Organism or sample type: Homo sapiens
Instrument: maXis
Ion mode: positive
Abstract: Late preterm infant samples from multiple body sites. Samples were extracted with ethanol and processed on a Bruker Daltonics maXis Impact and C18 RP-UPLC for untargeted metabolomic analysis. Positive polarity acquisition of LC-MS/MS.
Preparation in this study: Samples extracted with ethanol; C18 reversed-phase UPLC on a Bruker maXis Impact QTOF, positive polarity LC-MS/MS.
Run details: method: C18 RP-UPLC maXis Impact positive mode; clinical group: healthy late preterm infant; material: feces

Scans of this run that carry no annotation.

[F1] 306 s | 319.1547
MAJOR (> 25 %):
319.155
MINOR (≤ 25 %):
105.036, 106.038, 107.050, 107.087, 120.082, 121.104, 125.098, 135.119, 147.121, 149.062, 150.063, 151.071, 189.046, 197.118, 274.219, 302.174

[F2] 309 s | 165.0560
MAJOR (> 25 %):
105.036, 121.031
MINOR (≤ 25 %):
77.041, 84.962, 95.050, 106.042, 122.032, 165.058

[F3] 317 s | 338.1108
MAJOR (> 25 %):
95.087, 105.032, 105.071, 109.065, 121.102, 125.096, 131.088, 133.103, 137.062, 149.060, 149.098, 157.099, 161.098, 183.079, 245.071, 335.186, 336.187, 338.112

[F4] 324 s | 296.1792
MAJOR (> 25 %):
79.055, 81.071, 85.030, 91.055, 93.071, 95.087, 105.072, 107.087, 117.071, 119.086, 131.085, 133.102, 144.103, 145.102, 159.119, 162.111
MINOR (≤ 25 %):
121.103, 147.119

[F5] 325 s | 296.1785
MAJOR (> 25 %):
81.071, 85.030, 91.056, 93.071, 95.086, 105.070, 119.085, 131.086, 144.102, 162.113
MINOR (≤ 25 %):
79.056, 107.086, 109.101, 117.072, 121.101, 133.104, 145.102, 173.134

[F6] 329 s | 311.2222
MAJOR (> 25 %):
105.034, 149.060
MINOR (≤ 25 %):
79.056, 91.056, 93.071, 95.086, 105.071, 107.086, 109.101, 119.050, 121.102, 125.096, 131.087, 133.102, 145.101, 147.044, 147.116, 275.204

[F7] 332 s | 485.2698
MAJOR (> 25 %):
162.113
MINOR (≤ 25 %):
85.030, 103.039, 121.100, 133.102, 149.098, 162.081, 163.117, 324.166, 342.174, 371.210, 426.194, 427.199, 483.292, 485.271

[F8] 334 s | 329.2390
MAJOR (> 25 %):
105.035, 149.060
MINOR (≤ 25 %):
81.071, 83.087, 93.071, 95.087, 107.086, 109.101, 121.102, 130.050, 131.085, 133.102, 135.117, 137.097, 149.094, 157.088, 247.207, 265.218

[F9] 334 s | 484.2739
MAJOR (> 25 %):
85.029, 484.273
MINOR (≤ 25 %):
93.072, 105.070, 119.086, 123.118, 130.087, 133.100, 144.101, 145.103, 149.097, 149.133, 162.113, 189.164, 243.146, 274.111, 394.295, 395.299

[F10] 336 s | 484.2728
MAJOR (> 25 %):
85.029, 189.164, 484.274
MINOR (≤ 25 %):
93.070, 105.071, 119.085, 121.103, 130.085, 131.087, 133.101, 144.101, 147.117, 149.134, 231.174, 243.143, 274.116, 394.294, 481.268

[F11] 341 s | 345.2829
MAJOR (> 25 %):
85.029
MINOR (≤ 25 %):
86.033, 95.086, 105.033, 109.101, 144.102, 163.075, 183.174, 285.206, 286.209, 345.281

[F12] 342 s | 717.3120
MAJOR (> 25 %):
299.138
MINOR (≤ 25 %):
133.084, 227.128, 241.133, 253.131, 300.142, 431.181, 432.184

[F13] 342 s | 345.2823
MAJOR (> 25 %):
85.029
MINOR (≤ 25 %):
86.033, 95.085, 105.034, 144.102, 163.075, 183.174, 285.205, 286.209, 345.283

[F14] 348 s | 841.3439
MAJOR (> 25 %):
781.323, 841.345
MINOR (≤ 25 %):
119.087, 299.140, 339.191, 399.219, 437.191, 541.242, 601.263, 661.281, 662.282, 721.303, 722.307, 723.309, 782.329, 783.324, 839.371, 839.442

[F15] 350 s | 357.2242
MAJOR (> 25 %):
84.081, 105.034, 121.028, 163.075, 179.069
MINOR (≤ 25 %):
83.088, 97.101, 107.085, 109.100, 119.084, 125.097, 130.085, 131.084, 147.110, 180.073, 245.070, 277.209, 357.219

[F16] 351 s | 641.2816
MAJOR (> 25 %):
227.127, 263.079, 453.178, 471.188, 641.281
MINOR (≤ 25 %):
125.096, 151.073, 205.121, 228.130, 245.069, 301.091, 331.181, 335.216, 336.220, 415.164, 454.182, 472.192, 639.337

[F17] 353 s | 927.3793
MAJOR (> 25 %):
927.378
MINOR (≤ 25 %):
305.189, 365.207, 366.212, 425.231, 426.239, 485.252, 611.276, 627.269, 687.293, 747.312, 748.317, 807.335, 808.335, 809.345, 867.357, 868.360, 869.364

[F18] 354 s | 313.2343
MAJOR (> 25 %):
105.033, 149.059
MINOR (≤ 25 %):
79.056, 81.069, 95.085, 107.085, 109.064, 109.101, 119.085, 121.101, 123.116, 127.111, 133.100, 147.115, 165.127, 179.142, 277.216, 295.227

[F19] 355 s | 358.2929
MAJOR (> 25 %):
85.029, 105.034, 121.028, 133.101, 149.133, 163.074, 179.068, 299.220, 358.292
MINOR (≤ 25 %):
83.087, 107.085, 109.101, 135.116, 145.102, 147.114, 157.085, 161.131, 215.180

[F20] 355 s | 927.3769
MAJOR (> 25 %):
867.358, 927.378
MINOR (≤ 25 %):
305.187, 365.209, 366.213, 425.230, 426.233, 468.308, 611.272, 613.284, 687.291, 747.308, 748.318, 807.337, 808.338, 868.362, 869.370, 925.524

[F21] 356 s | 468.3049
MAJOR (> 25 %):
184.072
MINOR (≤ 25 %):
86.097, 104.107, 124.999, 185.075, 258.108, 285.240, 450.294, 468.305

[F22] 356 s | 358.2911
MAJOR (> 25 %):
85.029, 105.033, 163.073, 358.292
MINOR (≤ 25 %):
107.085, 109.100, 121.029, 121.101, 135.115, 144.100, 147.115, 149.132, 161.132, 179.070, 197.188, 201.162, 215.178, 299.219

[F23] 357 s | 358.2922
MAJOR (> 25 %):
85.029, 105.034, 358.293
MINOR (≤ 25 %):
81.071, 86.032, 95.087, 105.071, 119.085, 121.028, 133.100, 135.117, 144.103, 161.131, 163.074, 179.070, 197.189, 299.220, 356.350

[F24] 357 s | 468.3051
MAJOR (> 25 %):
104.107, 184.072
MINOR (≤ 25 %):
86.096, 95.086, 125.000, 185.075, 258.108, 261.109, 285.240, 286.246, 450.294, 465.279, 468.307

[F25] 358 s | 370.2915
MAJOR (> 25 %):
85.028, 370.294
MINOR (≤ 25 %):
81.070, 86.034, 93.070, 95.084, 105.073, 109.102, 111.082, 119.082, 121.101, 135.115, 144.101, 149.056, 149.131, 191.175, 209.188, 311.222

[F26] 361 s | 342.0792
MAJOR (> 25 %):
105.033, 149.059
MINOR (≤ 25 %):
77.040, 95.050, 106.037, 150.062, 150.983, 163.075, 168.994, 176.998, 195.009, 212.982, 220.986, 230.994, 238.998, 265.012, 283.024, 284.026

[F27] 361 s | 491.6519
MAJOR (> 25 %):
105.033, 149.059, 334.094, 475.102
MINOR (≤ 25 %):
106.036, 150.062, 179.000, 197.010, 215.021, 267.051, 273.076, 285.062, 335.097, 345.062, 371.077, 372.081, 389.088, 476.106

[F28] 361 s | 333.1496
MAJOR (> 25 %):
105.033, 149.059
MINOR (≤ 25 %):
106.036, 150.062, 179.000, 197.010, 215.021

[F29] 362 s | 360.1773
MAJOR (> 25 %):
105.033, 149.058
MINOR (≤ 25 %):
107.085, 109.100, 125.095, 127.111, 150.061, 201.147, 202.151, 217.141, 343.248

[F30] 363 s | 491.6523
MAJOR (> 25 %):
105.033, 149.058, 334.094, 475.102
MINOR (≤ 25 %):
106.036, 150.062, 179.000, 197.010, 215.020, 267.052, 273.075, 285.062, 335.097, 345.060, 371.077, 372.081, 389.088, 476.106

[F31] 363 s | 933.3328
MAJOR (> 25 %):
619.219, 620.222
MINOR (≤ 25 %):
469.043, 621.221, 622.222, 637.230, 638.234

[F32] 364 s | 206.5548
MAJOR (> 25 %):
105.033, 179.000, 197.011
MINOR (≤ 25 %):
56.966, 77.038, 95.049, 106.034, 117.003, 150.986, 160.989, 180.004, 198.010

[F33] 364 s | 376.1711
MAJOR (> 25 %):
149.058
MINOR (≤ 25 %):
105.033, 106.036, 150.061

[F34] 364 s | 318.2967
MAJOR (> 25 %):
105.033, 106.036, 149.058, 150.062
MINOR (≤ 25 %):
151.064

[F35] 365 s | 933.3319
MAJOR (> 25 %):
619.219, 620.222
MINOR (≤ 25 %):
373.223, 469.042, 621.222, 637.228, 638.233, 669.325, 670.324

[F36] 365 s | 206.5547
MAJOR (> 25 %):
95.048, 105.034, 179.000, 197.011
MINOR (≤ 25 %):
77.038, 116.999, 150.985, 160.989, 161.996, 189.042, 196.985

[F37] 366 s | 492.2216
MAJOR (> 25 %):
105.033, 149.058, 184.071, 334.093, 475.101
MINOR (≤ 25 %):
104.107, 150.061, 178.999, 197.010, 215.020, 267.051, 285.061, 335.095, 345.062, 371.076, 373.224, 389.086, 476.105

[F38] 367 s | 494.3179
MAJOR (> 25 %):
149.058, 184.071, 334.092
MINOR (≤ 25 %):
86.097, 104.106, 105.033, 124.997, 150.061, 185.075, 285.061, 311.253, 371.076, 373.222, 389.088, 475.101, 476.105, 476.306, 494.318

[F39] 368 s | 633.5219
MAJOR (> 25 %):
149.058, 281.244, 299.255, 337.100
MINOR (≤ 25 %):
97.100, 111.117, 150.062, 155.141, 227.126, 245.224, 253.249, 263.234, 279.228, 282.251, 300.257, 319.184, 321.199, 631.379

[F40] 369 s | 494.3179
MAJOR (> 25 %):
184.071
MINOR (≤ 25 %):
86.097, 104.106, 105.033, 124.998, 149.059, 185.076, 215.021, 285.061, 311.254, 334.092, 371.075, 389.085, 475.099, 476.105, 476.305, 491.291, 494.317

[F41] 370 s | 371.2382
MAJOR (> 25 %):
83.086, 85.028, 97.101, 107.084, 109.100, 125.094, 127.109, 149.058, 171.099, 189.109, 227.057, 245.067, 263.077, 371.238
MINOR (≤ 25 %):
100.075, 105.032, 135.078, 227.123

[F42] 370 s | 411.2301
MAJOR (> 25 %):
411.230
MINOR (≤ 25 %):
83.088, 109.101, 123.114, 133.101, 144.100, 149.058, 151.075, 157.098, 165.123, 173.132, 211.092, 211.203, 215.018, 245.066, 263.077, 267.048, 371.202

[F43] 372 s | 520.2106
MAJOR (> 25 %):
149.058, 184.071
MINOR (≤ 25 %):
99.044, 105.032, 150.061, 185.074, 193.083, 337.122, 517.305

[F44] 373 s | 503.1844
MAJOR (> 25 %):
149.058
MINOR (≤ 25 %):
99.043, 105.033, 150.061, 193.084, 337.123, 501.278, 501.330

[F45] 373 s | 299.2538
MAJOR (> 25 %):
81.069, 95.085, 109.100, 119.083, 123.116, 133.101, 141.125, 155.139
MINOR (≤ 25 %):
71.086, 83.085, 91.054, 93.070, 97.102, 105.071, 107.084, 147.113, 215.019, 282.278

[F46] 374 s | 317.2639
MAJOR (> 25 %):
105.032, 149.058
MINOR (≤ 25 %):
81.069, 83.086, 93.068, 95.085, 97.101, 106.036, 107.084, 109.100, 121.099, 123.116, 133.100, 135.115, 141.125, 147.115, 150.061, 155.142

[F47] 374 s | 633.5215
MAJOR (> 25 %):
263.232, 281.244, 299.254
MINOR (≤ 25 %):
83.086, 97.101, 111.115, 141.125, 149.058, 155.141, 189.108, 245.222, 253.248, 264.235, 279.229, 282.246, 297.238, 300.258, 337.100

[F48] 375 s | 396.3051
MAJOR (> 25 %):
85.028, 396.306
MINOR (≤ 25 %):
81.070, 86.033, 95.083, 123.116, 135.113, 144.100, 145.100, 147.115, 151.110, 191.176, 215.022, 217.191, 277.100, 355.214, 373.220, 379.310

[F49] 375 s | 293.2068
MAJOR (> 25 %):
95.048, 151.110, 293.206
MINOR (≤ 25 %):
79.054, 81.072, 93.070, 107.083, 109.063, 119.086, 121.062, 131.083, 133.099, 145.099, 149.093, 163.108, 179.139, 215.017, 275.196

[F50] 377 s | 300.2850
MAJOR (> 25 %):
252.265, 264.264, 282.275
MINOR (≤ 25 %):
79.054, 81.070, 82.066, 83.049, 83.086, 86.060, 93.070, 95.085, 97.099, 107.084, 109.099, 121.099, 253.269, 265.266, 283.278

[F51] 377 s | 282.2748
MAJOR (> 25 %):
252.265, 264.263, 282.275
MINOR (≤ 25 %):
67.055, 79.055, 81.070, 82.062, 83.084, 91.052, 93.069, 95.085, 105.070, 109.098, 123.114, 197.013, 215.017, 262.248, 265.267

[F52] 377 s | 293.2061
MAJOR (> 25 %):
151.110, 293.206
MINOR (≤ 25 %):
67.057, 81.033, 91.054, 95.048, 95.085, 105.069, 119.083, 133.099, 152.114, 163.107, 165.122, 178.998, 191.102, 197.010, 215.019, 247.200

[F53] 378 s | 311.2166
MAJOR (> 25 %):
105.032, 149.057
MINOR (≤ 25 %):
67.056, 79.052, 81.070, 93.069, 95.047, 95.085, 107.083, 109.099, 121.065, 121.098, 133.100, 141.127, 165.126, 215.018, 268.259, 293.206

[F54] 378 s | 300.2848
MAJOR (> 25 %):
252.264, 264.263, 282.274
MINOR (≤ 25 %):
67.055, 79.054, 81.070, 82.065, 83.084, 93.069, 95.084, 96.081, 97.101, 109.100, 121.099, 135.115, 253.268, 265.266, 283.276

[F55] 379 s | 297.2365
MAJOR (> 25 %):
252.266, 264.264, 282.274
MINOR (≤ 25 %):
69.070, 79.054, 81.069, 83.086, 93.068, 95.084, 97.064, 97.100, 107.083, 109.100, 121.097, 135.114, 149.128, 197.008, 215.021

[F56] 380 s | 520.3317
MAJOR (> 25 %):
104.106, 184.070
MINOR (≤ 25 %):
86.096, 124.997, 185.074, 258.105, 337.269, 502.322, 517.303, 520.331

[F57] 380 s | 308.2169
MAJOR (> 25 %):
164.105, 192.135
MINOR (≤ 25 %):
83.086, 93.068, 97.101, 107.084, 122.059, 135.079, 138.125, 150.128, 165.106, 178.120, 193.138, 210.143, 262.212, 288.191, 290.203, 293.206

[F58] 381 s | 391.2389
MAJOR (> 25 %):
391.238
MINOR (≤ 25 %):
147.112, 149.059, 163.072, 166.119, 215.020, 224.196, 233.072, 311.193, 329.201, 389.230

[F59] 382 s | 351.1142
MAJOR (> 25 %):
351.115
MINOR (≤ 25 %):
79.052, 81.070, 93.069, 95.048, 95.083, 105.029, 109.100, 121.099, 135.113, 149.057, 151.110, 161.131, 215.014, 245.063, 247.084, 311.182, 329.192

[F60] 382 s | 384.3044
MAJOR (> 25 %):
85.028, 157.047, 384.303
MINOR (≤ 25 %):
83.085, 84.083, 93.068, 95.085, 97.063, 105.068, 107.087, 121.062, 121.099, 135.115, 144.101, 149.057, 205.191, 223.204, 325.236

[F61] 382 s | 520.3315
MAJOR (> 25 %):
104.106, 184.070, 520.332
MINOR (≤ 25 %):
86.098, 105.032, 124.999, 125.094, 149.057, 163.075, 181.023, 185.071, 258.105, 337.258, 502.327, 517.274, 517.312, 518.274, 518.304

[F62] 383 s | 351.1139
MAJOR (> 25 %):
351.115
MINOR (≤ 25 %):
97.064, 105.040, 119.043, 133.098, 135.078, 145.097, 149.057, 151.072, 151.107, 159.111, 193.118, 207.100, 329.191, 349.192

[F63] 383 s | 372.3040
MAJOR (> 25 %):
85.028, 313.232, 372.304
MINOR (≤ 25 %):
86.031, 95.086, 105.033, 109.099, 144.099, 149.057, 151.109, 175.013, 211.201, 229.213, 255.229, 314.235

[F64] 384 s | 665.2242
MAJOR (> 25 %):
337.099, 351.114
MINOR (≤ 25 %):
338.102, 352.118, 353.118, 371.206, 663.414

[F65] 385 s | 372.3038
MAJOR (> 25 %):
85.028, 372.304
MINOR (≤ 25 %):
86.031, 95.085, 144.099, 211.202, 313.231, 314.235

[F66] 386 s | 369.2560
MAJOR (> 25 %):
85.028
MINOR (≤ 25 %):
81.032, 93.069, 95.048, 95.083, 107.084, 109.098, 121.098, 125.093, 133.099, 144.100, 147.114, 151.109, 165.126, 211.201, 249.215, 277.210, 313.232

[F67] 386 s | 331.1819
MAJOR (> 25 %):
105.032, 149.057
MINOR (≤ 25 %):
119.047, 150.060, 163.073, 164.077, 311.187, 331.182

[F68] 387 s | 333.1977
MAJOR (> 25 %):
105.032, 149.057
MINOR (≤ 25 %):
106.035, 150.061, 215.021, 331.180, 333.197

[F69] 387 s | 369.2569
MAJOR (> 25 %):
85.028, 151.109
MINOR (≤ 25 %):
79.052, 81.070, 95.047, 105.069, 109.100, 123.115, 129.078, 133.098, 136.996, 144.099, 147.113, 165.126, 249.217, 277.212, 313.232, 369.258

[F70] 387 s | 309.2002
MAJOR (> 25 %):
165.088, 193.119
MINOR (≤ 25 %):
105.032, 105.067, 107.082, 109.063, 123.042, 135.078, 149.058, 151.108, 165.123, 166.091, 177.124, 179.103, 194.122, 245.189, 263.194, 291.189

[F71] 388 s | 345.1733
MAJOR (> 25 %):
105.032, 163.073, 289.112, 345.173
MINOR (≤ 25 %):
95.083, 106.033, 109.098, 135.113, 164.076, 215.040, 233.050, 234.052, 290.117, 327.172

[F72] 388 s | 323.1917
MAJOR (> 25 %):
136.997
MINOR (≤ 25 %):
109.003, 138.000, 155.007, 211.068

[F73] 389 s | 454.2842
MAJOR (> 25 %):
313.268
MINOR (≤ 25 %):
95.084, 155.007, 173.017, 282.273, 283.275, 314.271, 315.274

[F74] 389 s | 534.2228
MAJOR (> 25 %):
149.057
MINOR (≤ 25 %):
105.031, 113.058, 150.060, 193.083, 351.139, 531.259, 531.312
